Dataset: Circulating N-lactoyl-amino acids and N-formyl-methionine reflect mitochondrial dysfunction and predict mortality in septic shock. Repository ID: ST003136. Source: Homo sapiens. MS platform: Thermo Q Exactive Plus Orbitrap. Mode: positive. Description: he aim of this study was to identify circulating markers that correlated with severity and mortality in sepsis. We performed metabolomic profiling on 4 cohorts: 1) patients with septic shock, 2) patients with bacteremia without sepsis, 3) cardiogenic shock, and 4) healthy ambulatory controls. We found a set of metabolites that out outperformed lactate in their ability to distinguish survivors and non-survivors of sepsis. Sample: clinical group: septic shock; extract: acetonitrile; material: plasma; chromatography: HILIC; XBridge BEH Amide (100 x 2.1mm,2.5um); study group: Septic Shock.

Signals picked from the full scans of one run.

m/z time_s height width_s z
436.110 129 1.9e5 26 -
244.058 129 1.6e5 40 -
511.359 129 1.2e5 32 -
398.096 129 1.2e5 19 -
188.103 129 7.0e4 12 -
128.107 129 5.5e4 27 -
344.269 129 4.2e4 12 -
399.129 130 2.1e5 28 -
371.126 130 1.3e5 22 -
570.356 130 1.2e5 28 -
167.094 130 7.1e4 11 -
376.141 130 7.1e4 20 -
509.379 130 7.1e4 25 -
250.094 130 6.3e4 11 -
247.121 130 6.1e4 14 -
787.662 130 5.9e4 30 -
852.559 130 5.8e4 7 -
397.145 130 5.8e4 30 -
195.113 130 5.2e4 8 -
329.005 130 5.1e4 22 -
202.046 130 4.5e4 10 -
110.798 130 4.2e4 12 -
104.071 132 7.8e5 6 1
210.036 132 5.1e5 31 1
253.079 132 3.9e5 35 -
75.055 132 2.9e5 13 -
86.060 132 2.8e5 7 -
480.345 132 2.1e5 16 1
221.107 132 1.9e5 28 -
167.074 132 1.9e5 12 -
86.096 132 1.7e5 41 -
496.370 132 1.4e5 17 -
123.047 132 8.0e4 10 -
393.856 132 7.9e4 22 -
205.086 132 7.6e4 92 -
430.143 132 6.9e4 24 -
341.252 132 6.0e4 23 -
158.056 132 5.9e4 18 -
200.128 132 5.9e4 22 -
880.590 132 5.8e4 5 -
585.266 132 5.8e4 11 -
244.129 132 5.4e4 6 -
372.118 132 4.5e4 17 -
548.371 132 4.2e4 17 -
313.143 133 2.8e5 94 1
397.886 133 1.7e5 16 -
396.138 133 1.2e5 16 -
324.117 133 1.0e5 13 -
398.427 133 9.5e4 12 -
442.117 133 8.2e4 23 -
597.286 133 8.1e4 34 -
99.787 133 5.8e4 25 -
392.104 133 5.5e4 14 -
316.239 133 5.4e4 24 -
428.162 133 4.1e4 16 -
370.122 134 7.1e5 18 -
130.159 134 5.3e5 17 1
169.097 134 2.7e5 19 -
290.021 134 2.1e5 17 -
209.029 134 1.3e5 23 -
569.342 134 1.1e5 16 -
169.170 134 8.1e4 12 -
894.489 134 7.9e4 19 -
479.335 134 7.1e4 17 -
398.038 134 7.1e4 17 -
214.119 134 6.8e4 16 -
99.044 134 6.4e4 11 -
438.297 134 5.5e4 18 -
127.050 134 4.1e4 13 -
274.118 135 2.4e5 17 -
340.249 135 2.0e5 28 -
658.287 135 1.1e5 20 -
181.170 135 4.8e4 18 -
354.118 136 4.8e5 19 -
196.060 136 1.4e5 19 -
528.309 136 1.1e5 22 1
124.897 136 9.1e4 17 -
560.311 136 7.5e4 32 -
154.063 136 6.8e4 16 -
308.122 136 5.7e4 28 -
622.228 136 5.3e4 17 -
312.116 138 7.7e5 16 1
546.355 138 6.4e5 31 1
358.158 138 3.6e5 17 1
261.065 138 2.8e5 38 -
503.296 138 2.7e5 27 -
428.069 138 2.6e5 23 1
495.327 138 2.3e5 25 -
546.227 138 2.1e5 22 1
566.321 138 1.9e5 12 1
428.176 138 1.7e5 17 -
527.297 138 1.4e5 25 -
292.018 138 1.2e5 17 -
295.123 138 6.7e4 14 -
118.069 138 6.0e4 51 -
548.274 138 5.5e4 11 -
108.044 138 5.3e4 12 -
620.230 138 5.1e4 16 -
353.905 138 4.8e4 19 -
510.355 139 4.3e5 28 -
480.309 139 4.0e5 25 1
102.091 139 3.6e5 72 -
496.310 139 3.2e5 13 -
496.302 139 3.2e5 24 1
357.126 139 3.1e5 27 1
354.110 139 2.8e5 23 -
173.078 139 1.6e5 10 -
496.291 139 1.2e5 6 -
412.305 139 1.1e5 20 1
124.083 139 7.4e4 23 -
544.119 139 6.6e4 23 -
311.070 139 6.1e4 16 -
540.366 139 5.7e4 19 -
495.971 139 5.0e4 11 -
112.076 139 4.7e4 15 -
213.098 139 4.5e4 7 -
246.010 139 4.4e4 10 -
542.322 140 5.3e5 23 1
130.086 140 3.8e5 16 -
177.066 140 3.3e5 14 1
241.093 140 2.1e5 13 -
478.332 140 7.4e4 14 -
508.340 140 7.0e4 25 -
212.111 140 6.0e4 8 -
230.175 140 4.2e4 13 -
494.324 141 9.1e5 25 -
136.039 141 7.6e5 11 1
526.292 141 5.2e5 25 -
468.309 141 4.2e5 23 1
154.050 141 4.0e5 11 1
554.393 141 4.0e5 10 1
183.113 141 3.2e5 12 1
482.360 141 2.7e5 25 1
991.672 141 2.5e5 11 1
104.107 141 2.1e5 19 -
104.992 141 1.6e5 27 -
274.183 141 1.6e5 24 -
455.296 141 1.5e5 32 -
121.028 141 1.1e5 21 -
558.295 141 1.0e5 11 -
147.003 141 7.1e4 13 -
309.221 141 6.7e4 31 -
416.336 141 6.4e4 23 -
574.317 141 6.2e4 16 -
243.134 141 5.9e4 28 -
251.128 141 5.8e4 19 -
386.182 141 4.7e4 32 -
212.164 141 4.7e4 18 -
578.392 141 4.6e4 8 -
94.065 141 4.4e4 18 -
157.975 141 4.2e4 12 -
502.292 142 9.7e5 27 -
360.101 142 9.6e5 28 1
534.296 142 9.4e5 10 1
482.324 142 7.6e5 27 1
400.169 142 7.2e5 16 1
175.048 142 6.2e5 10 1
478.293 142 5.9e5 28 1
328.248 142 4.3e5 28 1
386.290 142 3.3e5 34 1
160.097 142 3.0e5 12 -
508.377 142 2.3e5 24 -
151.061 142 2.0e5 10 -
99.055 142 1.9e5 20 -
338.233 142 1.8e5 26 1
597.310 142 1.7e5 23 -
384.275 142 1.5e5 33 1
148.097 142 1.4e5 10 -
366.182 142 1.3e5 19 -
177.112 142 1.1e5 15 -
194.081 142 1.0e5 15 -
516.306 142 9.8e4 9 -
162.055 142 8.6e4 22 -
130.065 142 7.2e4 19 -
218.150 142 7.0e4 7 -
88.530 142 6.0e4 27 -
191.022 142 5.6e4 10 -
367.184 142 5.3e4 13 -
124.076 142 4.5e4 13 -
174.055 142 4.2e4 10 -
235.174 142 4.2e4 11 -
159.076 144 3.2e5 9 -
145.061 144 2.7e5 11 -
168.113 144 1.4e5 12 -
524.275 144 9.7e4 15 1
106.065 144 7.2e4 25 -
103.039 144 5.2e4 12 -
313.085 144 4.8e4 16 -
279.171 144 4.6e4 7 -
878.809 144 4.6e4 25 -
141.066 144 4.0e4 16 -
129.066 145 2.0e5 11 -
388.306 145 1.5e5 26 1
504.307 145 1.2e5 18 -
376.109 145 8.7e4 21 -
251.077 145 6.8e4 10 -
269.059 145 6.7e4 19 -
134.081 145 5.7e4 11 -
137.046 145 5.1e4 11 -
176.071 145 4.8e4 16 -
